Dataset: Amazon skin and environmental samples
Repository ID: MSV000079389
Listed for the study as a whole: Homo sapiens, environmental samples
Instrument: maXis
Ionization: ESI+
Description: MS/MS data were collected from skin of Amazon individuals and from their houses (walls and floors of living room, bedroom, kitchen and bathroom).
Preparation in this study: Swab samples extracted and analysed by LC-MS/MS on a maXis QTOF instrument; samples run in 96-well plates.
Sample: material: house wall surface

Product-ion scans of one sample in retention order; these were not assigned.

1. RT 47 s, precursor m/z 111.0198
Ion m/z,norm. int.
99.011,100
100.015,61
98.009,59
77.994,52
89.001,48
96.007,45
88.002,41
87.003,38
92.897,30

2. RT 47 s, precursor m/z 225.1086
Ion m/z,norm. int.
225.111,100
144.962,31
177.057,29
98.036,25
207.001,25
111.079,24
192.074,23
193.054,22
196.046,22
95.084,21
165.021,21
143.937,21
153.096,21
160.965,21
166.091,20
134.063,19
96.087,19
162.011,19
143.082,18
207.058,18
172.046,18
198.139,18

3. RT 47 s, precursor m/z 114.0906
Ion m/z,norm. int.
114.091,100
96.080,10
85.062,8
95.050,8
97.062,8
97.027,8
95.007,7

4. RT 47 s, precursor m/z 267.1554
Ion m/z,norm. int.
267.156,100
248.114,16
95.088,15
136.062,14
170.078,13
223.082,13
225.076,12
260.946,12
109.104,12
209.123,12
167.107,11
179.066,11
248.004,11
189.121,11
135.115,11
210.123,11
223.008,11
209.088,10
229.087,10
204.073,10
245.070,10
226.136,10

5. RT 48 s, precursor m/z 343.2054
Ion m/z,norm. int.
183.098,100
127.069,25
145.045,22
166.060,22
183.146,22
85.025,22
193.955,22
184.106,21
211.082,21
321.134,21
291.124,21
326.206,20
213.946,20
247.163,20
156.035,19
199.104,19
209.048,19
185.077,19
169.042,18
193.054,18
93.071,18
171.132,18

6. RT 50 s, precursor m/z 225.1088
Ion m/z,norm. int.
225.110,100
155.066,46
207.137,41
178.030,36
127.075,29
113.964,28
206.129,28
215.090,28
191.029,27
167.065,26
193.192,25
220.058,25
141.127,24
183.101,24
189.119,23
209.149,23
143.992,23
149.096,23
170.990,22
93.067,22
179.186,22
165.055,21

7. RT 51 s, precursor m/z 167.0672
Ion m/z,norm. int.
167.068,100
109.066,45
107.091,39
119.969,38
131.076,37
137.021,36
150.049,35
97.102,35
111.081,35
149.964,34
105.980,33
108.089,33
113.096,33
78.967,31
103.058,31
123.077,31
107.042,30
149.018,30
88.952,29
97.989,28
149.052,28
156.048,28

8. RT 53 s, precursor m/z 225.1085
Ion m/z,norm. int.
225.109,100
183.098,55
184.105,34
181.142,32
97.100,32
99.045,30
209.020,30
209.112,30
133.103,28
151.146,28
143.110,27
150.100,27
189.125,27
192.066,26
82.029,26
99.081,25
209.146,25
214.013,25
191.180,24
207.139,24
209.077,24
183.133,22

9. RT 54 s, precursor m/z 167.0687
Ion m/z,norm. int.
167.067,100
147.052,40
107.091,34
149.101,33
115.024,32
127.041,31
153.036,29
120.979,28
121.060,27
123.039,27
109.068,27
107.047,26
149.120,26
79.016,26
134.981,26
145.034,25
121.970,25
149.060,25
154.972,25
124.011,25
165.014,25
146.053,24

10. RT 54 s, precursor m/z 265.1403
Ion m/z,norm. int.
265.140,100
248.120,54
246.255,34
189.061,32
116.073,31
188.084,31
123.041,29
192.138,27
249.180,27
98.060,27
151.117,26
189.160,26
229.112,26
141.046,25
242.058,25
144.106,24
97.104,24
83.050,23
183.101,23
234.070,23
175.114,22
207.138,22

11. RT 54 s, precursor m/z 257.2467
Ion m/z,norm. int.
257.245,100
193.195,23
211.046,22
236.107,21
167.980,21
101.115,20
108.047,20
197.117,20
217.040,19
231.021,19
95.085,18
125.092,17
98.978,17
110.099,17
175.930,17
126.045,17
221.159,16
153.047,16
110.926,16
103.072,15
229.142,15
235.017,15

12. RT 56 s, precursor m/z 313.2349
Ion m/z,norm. int.
313.234,100
219.136,34
311.219,25
281.071,24
293.198,21
157.088,21
199.092,20
234.110,19
235.176,19
124.031,19
223.136,18
291.121,18
295.192,18
255.147,17
189.020,17
255.039,17
183.099,16
291.074,16
167.107,15
185.070,15
296.317,15
233.216,15

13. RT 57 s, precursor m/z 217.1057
Ion m/z,norm. int.
217.104,100
101.061,30
97.065,28
108.082,27
149.031,26
183.099,26
158.077,23
161.062,22
109.066,22
176.934,21
173.078,20
181.083,20
125.092,19
194.945,19
87.045,18
128.855,18
156.035,17
113.096,17
173.044,17
199.089,17
133.928,16
147.069,15

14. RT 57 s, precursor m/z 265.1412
Ion m/z,norm. int.
265.143,100
207.106,46
187.066,40
214.094,39
247.126,39
187.044,39
187.120,38
221.121,38
128.078,36
127.076,35
238.207,34
197.119,33
167.040,33
184.014,32
152.085,31
199.022,31
205.133,30
135.076,30
151.118,30
192.050,30
86.061,29
109.065,29

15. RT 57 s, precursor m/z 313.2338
Ion m/z,norm. int.
313.236,100
183.101,31
186.074,20
197.144,20
252.136,16
127.070,15
153.089,15
180.089,15
123.076,14
237.211,14
199.002,14
189.119,13
209.117,13
165.088,12
234.013,12
261.150,12
234.159,12
246.080,12
263.138,11
311.149,11
306.130,11
295.029,11

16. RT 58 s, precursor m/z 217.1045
Ion m/z,norm. int.
217.107,100
151.054,22
198.042,18
183.101,18
172.125,17
155.068,16
173.068,16
107.084,15
201.114,15
205.032,15
185.056,14
181.105,14
141.089,14
209.048,14
173.094,14
200.086,13
132.098,13
199.092,13
96.049,13
129.977,13
137.101,12
155.110,12

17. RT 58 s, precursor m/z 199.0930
Ion m/z,norm. int.
139.115,100
123.077,98
99.046,87
128.958,86
187.112,81
189.070,81
95.048,80
135.120,79
171.974,79
182.080,79
141.094,76
183.146,75
163.071,74
111.077,73
151.079,70
93.068,67
145.051,67
196.052,67
123.055,64
137.096,61
140.045,61
144.111,61

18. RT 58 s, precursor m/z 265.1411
Ion m/z,norm. int.
265.140,100
167.107,62
87.043,55
157.010,55
121.104,50
249.116,50
199.060,48
183.095,46
201.137,45
207.097,42
119.084,41
145.060,41
198.089,40
169.087,39
208.064,39
232.064,38
181.083,38
203.002,38
115.041,37
127.076,37
217.084,37
248.108,36

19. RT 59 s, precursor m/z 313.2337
Ion m/z,norm. int.
313.238,100
237.085,21
271.038,18
164.073,17
254.106,15
296.208,15
169.051,15
133.099,15
168.057,15
195.137,14
95.083,14
129.090,14
121.100,13
149.019,13
169.087,13
99.043,13
219.159,12
258.096,12
159.085,12
99.085,12
109.064,12
123.112,12

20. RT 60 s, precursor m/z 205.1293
Ion m/z,norm. int.
205.129,100
171.105,40
187.002,37
176.086,34
85.027,32
151.072,32
105.931,31
195.134,30
188.971,30
89.042,29
141.084,28
178.114,28
186.957,28
187.090,28
194.086,28
119.089,27
87.047,26
159.105,25
81.067,23
135.078,23
123.081,22
96.043,21

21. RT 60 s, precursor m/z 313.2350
Ion m/z,norm. int.
313.233,100
209.116,71
183.102,49
245.042,47
278.046,46
239.122,43
162.077,42
300.193,39
149.019,38
199.078,38
311.072,36
284.035,35
233.029,34
295.110,34
311.237,34
285.118,34
286.086,34
208.141,33
250.113,33
182.031,33
253.014,33
125.056,31

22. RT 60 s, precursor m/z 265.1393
Ion m/z,norm. int.
265.140,100
205.069,36
101.063,32
230.166,32
183.992,32
83.097,31
99.047,31
119.084,31
221.082,31
238.063,31
100.043,29
107.053,28
153.052,28
159.072,27
205.090,27
208.075,27
244.029,27
248.127,26
139.112,26
151.074,26
173.840,26
190.085,26

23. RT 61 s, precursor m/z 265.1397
Ion m/z,norm. int.
265.139,100
247.172,60
208.141,54
201.103,53
246.136,53
216.050,48
193.062,47
263.054,47
105.067,46
248.239,45
191.076,45
85.025,44
185.007,44
179.138,43
247.129,43
186.069,42
187.109,41
205.103,41
169.066,39
217.115,39
123.078,39
224.047,39

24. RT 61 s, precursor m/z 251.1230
Ion m/z,norm. int.
251.125,100
105.072,87
239.076,48
119.041,41
215.003,41
136.064,41
185.075,39
207.049,39
137.091,38
179.085,38
193.090,38
235.026,36
209.154,34
233.143,34
218.994,34
235.130,33
81.035,31
215.046,31
223.046,31
151.079,31
204.111,31
246.095,31

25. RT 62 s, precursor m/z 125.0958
Ion m/z,norm. int.
125.094,100
114.039,29
98.078,21
107.086,20
93.033,19
98.062,19
97.100,18
120.034,16
97.062,15
98.094,14
97.025,14
83.050,13
98.976,13

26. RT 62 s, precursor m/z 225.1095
Ion m/z,norm. int.
225.109,100
207.100,31
141.954,27
183.039,26
127.121,26
191.140,25
135.053,25
123.083,24
185.070,24
169.092,23
173.091,23
155.066,23
99.080,22
99.045,22
139.039,20
139.077,20
183.100,20
107.070,19
163.094,19
180.135,19
136.081,18
168.041,18

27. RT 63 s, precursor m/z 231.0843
Ion m/z,norm. int.
231.083,100
87.042,27
172.093,27
159.095,17
131.083,15
147.030,14
200.066,14
223.070,13
99.118,13
135.117,13
207.135,13
95.050,13
171.078,12
224.126,12
209.048,11
81.044,11
188.119,11
125.094,11
189.047,11
111.044,10
183.976,10
220.052,10

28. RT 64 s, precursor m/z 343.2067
Ion m/z,norm. int.
183.098,100
184.100,22
266.064,18
179.024,16
193.081,16
283.154,15
143.107,14
239.239,14
102.945,14
296.177,13
301.223,13
217.165,13
262.947,13
223.079,13
203.027,13
233.152,13
180.084,13
182.088,12
187.060,12
221.153,12
237.008,12
307.160,12

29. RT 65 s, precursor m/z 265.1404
Ion m/z,norm. int.
265.142,100
194.058,61
182.056,55
120.981,54
185.118,52
209.155,52
217.080,52
245.042,52
174.018,51
180.092,50
193.082,49
195.129,49
209.112,49
167.081,48
99.039,46
181.089,45
205.129,45
192.144,44
162.990,43
205.069,43
244.025,43
207.070,40

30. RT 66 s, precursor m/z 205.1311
Ion m/z,norm. int.
159.107,100
205.135,94
123.082,68
193.071,66
178.099,63
189.132,62
104.035,60
156.053,60
151.074,55
121.027,54
87.046,53
186.951,53
155.088,50
149.026,49
130.086,48
186.001,47
121.065,45
187.095,45
145.046,44
164.966,44
198.100,44
153.099,43

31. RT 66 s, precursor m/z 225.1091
Ion m/z,norm. int.
225.109,100
149.101,84
201.148,56
171.127,52
215.047,52
195.126,49
83.086,46
160.074,44
113.058,43
195.076,43
165.127,43
153.069,41
183.015,40
99.040,39
127.114,39
184.095,38
195.095,37
149.023,37
197.150,36
215.114,36
123.074,35
137.096,35

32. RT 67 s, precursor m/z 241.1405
Ion m/z,norm. int.
241.138,100
183.095,91
182.939,30
206.072,28
207.116,28
181.091,27
163.068,25
219.079,24
223.041,24
138.094,24
161.090,24
200.086,23
229.122,22
83.046,22
142.030,21
143.110,21
177.132,21
228.129,20
116.966,19
217.019,19
118.045,19
149.094,19

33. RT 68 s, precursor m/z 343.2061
Ion m/z,norm. int.
183.099,100
185.102,15
184.102,15
323.076,13
229.118,13
137.064,12
185.075,12
341.113,11
323.222,11
194.954,11
172.060,11
203.107,11
243.030,11
280.122,11
143.103,10
311.209,10
171.096,10
97.029,10
241.103,10
105.035,9
165.065,9
173.042,9

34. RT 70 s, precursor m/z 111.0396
Ion m/z,norm. int.
88.023,100
99.011,98
77.998,97
87.001,95
100.003,17

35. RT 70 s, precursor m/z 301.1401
Ion m/z,norm. int.
301.138,100
183.102,75
284.193,53
285.289,51
143.082,42
159.022,42
200.115,42
122.060,40
133.101,40
182.999,40
176.152,37
207.073,37
267.055,37
115.007,37
203.005,36
169.095,36
125.094,35
139.075,35
203.044,35
247.135,35
260.042,34
263.232,34

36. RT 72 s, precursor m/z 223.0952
Ion m/z,norm. int.
223.094,100
183.107,24
189.138,21
184.095,20
211.117,18
163.109,18
207.136,18
201.086,15
119.078,15
161.097,15
175.936,15
141.959,14
193.065,14
98.064,14
125.101,14
181.940,13
182.985,13
212.066,13
202.026,13
192.056,12
162.100,12
164.068,12

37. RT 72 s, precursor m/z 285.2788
Ion m/z,norm. int.
285.277,100
97.100,69
144.063,57
109.067,44
209.046,43
264.119,40
199.218,37
122.108,36
121.105,35
127.076,34
205.089,34
181.089,33
269.008,33
125.141,33
263.099,32
267.266,32
89.061,32
114.088,32
169.017,32
238.981,32
218.087,31
208.104,31

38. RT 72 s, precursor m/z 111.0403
Ion m/z,norm. int.
88.022,100
99.013,90
97.027,86
87.002,82
102.929,37

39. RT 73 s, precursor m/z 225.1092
Ion m/z,norm. int.
225.110,100
209.156,50
200.140,43
99.047,39
190.019,34
93.071,33
206.090,33
167.104,33
207.139,32
141.957,32
156.125,32
114.087,30
132.968,29
109.100,29
183.098,29
201.007,28
113.024,28
183.028,28
104.011,27
213.095,27
157.033,27
165.086,27

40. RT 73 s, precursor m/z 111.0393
Ion m/z,norm. int.
99.017,100
93.072,49
87.007,38
95.032,25

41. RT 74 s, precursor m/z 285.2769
Ion m/z,norm. int.
139.981,100
89.063,96
202.184,90
207.081,88
276.160,80
153.045,79
203.064,76
125.094,74
266.084,72
214.080,71
181.054,70
142.942,69
265.141,68
163.076,67
100.045,66
229.217,64
244.228,64
85.101,63
186.183,61
165.088,57
183.095,57
221.151,57

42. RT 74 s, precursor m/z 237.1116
Ion m/z,norm. int.
123.119,100
191.010,91
169.123,85
159.042,84
193.118,84
237.110,84
133.096,83
175.117,83
171.174,80
188.079,73
200.044,73
179.130,72
223.071,72
196.107,71
232.098,71
107.089,64
126.933,64
161.057,59
172.091,56
165.050,53
209.112,52
181.102,51

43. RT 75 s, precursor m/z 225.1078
Ion m/z,norm. int.
225.109,100
141.955,36
207.141,28
183.099,26
209.155,18
140.057,17
121.106,17
151.114,17
119.084,17
123.143,16
127.108,16
203.997,16
167.089,15
209.102,15
159.105,14
109.058,14
109.102,14
142.956,14
167.115,14
85.097,14
181.081,14
113.960,13

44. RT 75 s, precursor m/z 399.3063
Ion m/z,norm. int.
399.310,100
183.100,47
240.076,43
239.087,42
299.157,41
173.078,38
239.128,34
237.114,31
191.032,30
205.089,30
223.093,29
195.075,29
270.111,28
204.064,27
243.117,27
302.136,27
158.083,26
298.055,26
359.127,25
160.087,25
211.089,24
225.029,24

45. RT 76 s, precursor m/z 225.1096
Ion m/z,norm. int.
225.109,100
207.136,42
127.072,25
173.128,25
127.997,23
209.152,23
141.958,22
183.117,18
179.144,17
95.083,17
155.068,16
165.085,16
188.098,16
189.956,16
191.095,16
196.094,16
147.112,15
145.099,15
198.138,15
143.961,15
157.098,15
204.091,15

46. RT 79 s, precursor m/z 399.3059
Ion m/z,norm. int.
399.312,100
237.100,42
239.095,33
153.072,33
285.002,31
131.095,30
139.988,30
383.091,30
361.127,29
192.066,29
299.165,29
195.048,29
222.044,27
237.168,27
266.084,27
216.153,26
227.040,26
241.103,26
255.125,26
169.017,26
211.097,26
223.127,25

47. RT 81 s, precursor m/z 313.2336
Ion m/z,norm. int.
313.234,100
183.097,35
268.056,28
306.085,28
149.022,27
285.078,27
109.104,26
199.098,24
145.101,22
179.072,21
273.033,21
125.056,21
221.074,21
201.097,21
264.142,20
223.038,20
181.085,19
211.019,19
293.269,19
142.042,18
267.199,18
283.051,18

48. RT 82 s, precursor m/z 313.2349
Ion m/z,norm. int.
313.234,100
183.098,52
273.112,26
263.070,25
201.058,24
169.056,23
272.121,22
199.061,22
225.076,21
263.160,21
242.073,20
133.093,19
193.167,19
200.041,19
209.117,19
221.115,19
149.017,19
163.033,19
198.145,19
217.086,18
184.076,18
201.114,18

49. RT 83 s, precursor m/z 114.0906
Ion m/z,norm. int.
114.091,100
97.063,6
95.054,5
96.080,5

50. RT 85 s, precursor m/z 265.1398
Ion m/z,norm. int.
265.139,100
95.088,86
249.147,71
152.058,67
159.014,67
177.127,65
187.079,65
157.092,64
143.101,62
235.051,59
169.087,57
225.025,57
195.965,56
207.060,54
138.120,54
183.103,54
192.006,53
239.045,53
181.088,52
248.120,51
154.087,50
211.126,50

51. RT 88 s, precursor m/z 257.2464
Ion m/z,norm. int.
257.245,100
201.083,41
133.089,35
221.112,34
103.072,32
183.097,32
126.097,32
128.118,32
239.158,32
242.153,32
196.901,31
109.102,30
159.137,30
210.938,30
123.039,29
161.056,29
233.125,29
197.055,29
215.966,29
229.111,28
213.002,28
235.044,28

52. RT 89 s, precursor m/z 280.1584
Ion m/z,norm. int.
149.024,100
150.022,36
200.096,16
233.234,15
115.077,14
205.086,14
125.101,14
161.130,13
198.968,13
114.972,12
213.013,12
169.156,12
189.165,12
135.113,12
224.134,12
236.143,12
209.123,11
217.192,11
247.247,11
215.049,11
233.064,11
115.102,10

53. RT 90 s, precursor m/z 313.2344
Ion m/z,norm. int.
313.233,100
170.034,24
177.092,21
143.120,19
276.209,19
211.071,18
235.099,18
157.082,17
138.001,17
139.084,17
91.055,17
178.073,17
291.033,17
163.066,16
199.088,16
311.182,16
214.004,16
171.096,15
213.115,15
209.115,15
227.073,15
245.070,15

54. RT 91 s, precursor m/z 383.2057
Ion m/z,norm. int.
183.098,100
225.115,52
223.095,52
225.067,40
224.094,39
211.097,30
381.047,29
143.106,23
259.013,23
137.059,21
239.085,21
324.986,21
114.089,21
181.054,20
219.015,20
177.005,19
331.180,19
213.077,19
214.107,19
172.099,18
161.092,17
185.013,17

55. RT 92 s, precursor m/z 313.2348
Ion m/z,norm. int.
313.235,100
163.112,37
187.033,29
150.020,27
184.044,27
169.122,26
180.047,25
149.067,25
207.115,25
215.038,25
221.047,24
157.085,24
177.092,23
127.108,23
183.097,22
296.143,22
299.065,22
165.119,21
226.998,20
252.035,20
205.083,20
199.087,19

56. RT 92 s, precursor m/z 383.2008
Ion m/z,norm. int.
223.095,100
183.098,70
225.110,63
179.042,38
109.071,36
199.095,32
249.177,30
273.102,29
259.074,29
252.088,28
211.028,27
159.052,26
150.054,25
207.095,24
206.975,24
236.113,24
315.066,24
336.017,24
156.132,23
266.055,23
301.217,23
212.092,22

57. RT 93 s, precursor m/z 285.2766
Ion m/z,norm. int.
285.278,100
171.099,70
173.151,57
190.068,52
198.058,50
136.122,49
171.080,46
193.084,46
199.066,45
212.080,43
115.077,43
252.132,41
231.928,40
91.053,39
246.111,38
262.065,38
173.093,37
191.081,37
178.094,36
206.064,36
267.083,36
197.058,35

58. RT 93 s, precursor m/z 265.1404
Ion m/z,norm. int.
265.140,100
209.117,43
95.087,35
134.114,28
139.002,23
85.062,23
249.064,23
121.099,22
165.126,21
224.992,21
247.229,20
161.845,20
207.059,19
184.089,19
188.116,18
225.103,18
171.078,18
180.086,18
223.060,17
241.050,17
181.051,17
196.102,17

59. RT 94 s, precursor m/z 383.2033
Ion m/z,norm. int.
223.093,100
225.110,72
183.097,62
217.082,51
184.097,50
199.092,46
203.098,45
208.078,37
324.291,37
209.071,36
363.089,35
193.087,33
197.046,33
351.094,33
261.074,32
309.134,31
231.072,31
109.102,30
223.147,29
172.117,28
196.127,28
224.143,27

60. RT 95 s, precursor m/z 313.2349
Ion m/z,norm. int.
313.236,100
149.062,24
246.111,23
183.071,22
246.058,22
102.031,21
176.065,21
249.017,20
214.106,19
151.113,19
290.284,19
272.905,18
292.062,18
295.179,18
199.086,17
233.095,17
262.078,17
272.084,17
311.202,17
150.025,17
181.083,17
169.190,16

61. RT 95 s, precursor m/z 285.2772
Ion m/z,norm. int.
143.106,100
173.146,95
249.028,89
265.083,88
160.011,85
125.097,84
189.130,80
177.008,79
196.066,79
230.166,78
250.126,76
183.103,74
269.135,74
200.083,73
178.984,72
141.056,67
115.087,66
230.993,66
188.163,65
112.121,64
85.027,61
129.063,60

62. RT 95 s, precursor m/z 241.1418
Ion m/z,norm. int.
183.097,100
223.041,76
95.052,66
188.117,62
195.140,59
222.111,59
185.021,59
168.036,57
127.081,55
193.043,52
179.138,51
115.073,50
199.089,50
212.081,49
181.046,48
219.195,48
138.101,46
218.086,46
225.150,46
123.041,45
126.967,45
137.091,45

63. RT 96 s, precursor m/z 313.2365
Ion m/z,norm. int.
313.232,100
181.094,43
155.113,35
210.128,35
183.096,34
151.049,32
153.082,31
149.021,30
194.103,29
263.057,28
135.118,28
179.977,28
289.110,28
239.113,27
195.004,27
275.156,27
112.077,26
197.114,26
193.162,25
161.961,24
181.118,24
93.072,24
